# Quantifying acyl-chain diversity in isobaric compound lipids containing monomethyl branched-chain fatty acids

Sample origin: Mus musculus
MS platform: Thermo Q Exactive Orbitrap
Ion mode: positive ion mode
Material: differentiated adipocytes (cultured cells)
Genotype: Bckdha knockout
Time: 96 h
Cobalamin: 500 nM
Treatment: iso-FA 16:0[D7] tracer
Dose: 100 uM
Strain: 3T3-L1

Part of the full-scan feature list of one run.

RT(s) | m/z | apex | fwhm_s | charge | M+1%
1472 | 833.8175 | 2.1e6 | 6 | - | -
1472 | 862.8569 | 1.8e6 | 5 | 1 | 72
1472 | 904.9023 | 1.0e6 | 7 | 1 | 86
1472 | 886.6482 | 9.7e5 | 6 | 1 | 66
1472 | 890.8864 | 9.1e5 | 6 | 1 | 77
1472 | 918.9183 | 8.1e5 | 4 | 1 | 66
1472 | 863.7097 | 5.0e5 | 5 | - | -
1474 | 862.6313 | 7.3e5 | 7 | - | -
1474 | 890.6959 | 3.4e5 | 3 | - | -
1474 | 678.4786 | 3.4e5 | 18 | - | -
1475 | 929.8304 | 9.6e5 | 15 | - | -
1475 | 860.6317 | 6.0e5 | 6 | - | -
1476 | 1637.5287 | 7.2e5 | 5 | 1 | 80
1477 | 868.8115 | 1.8e6 | 8 | - | -
1477 | 810.7551 | 1.6e6 | 8 | 1 | 83
1477 | 206.9441 | 1.1e6 | 8 | 2 | 26
1477 | 831.7321 | 1.1e6 | 8 | - | -
1478 | 1616.4695 | 3.4e6 | 7 | 1 | 107
1478 | 901.7237 | 2.6e6 | 8 | 1 | 56
1478 | 1590.4522 | 1.2e6 | 6 | 1 | 120
1478 | 896.8512 | 9.2e5 | 10 | - | -
1478 | 784.7402 | 8.3e5 | 6 | - | -
1478 | 555.5239 | 7.2e5 | 8 | - | -
1478 | 207.1949 | 5.0e5 | 8 | - | -
1478 | 953.8302 | 4.2e5 | 9 | - | -
1478 | 502.3732 | 3.2e5 | 13 | - | -
1479 | 867.8109 | 1.6e6 | 11 | - | -
1479 | 940.8311 | 8.1e5 | 5 | - | -
1479 | 1611.5130 | 6.6e5 | 4 | - | -
1479 | 452.3212 | 5.3e5 | 4 | - | -
1479 | 928.7407 | 5.0e5 | 5 | - | -
1479 | 200.4404 | 5.0e5 | 7 | - | -
1479 | 320.3169 | 4.2e5 | 8 | - | -
1480 | 822.6984 | 1.4e6 | 6 | 1 | 61
1480 | 774.7448 | 1.4e6 | 7 | - | -
1480 | 882.8336 | 1.2e6 | 11 | - | -
1480 | 803.8519 | 9.3e5 | 3 | - | -
1480 | 584.5618 | 7.3e5 | 6 | - | -
1480 | 875.7085 | 3.1e6 | 6 | 1 | 59
1480 | 833.8193 | 8.0e5 | 3 | - | -
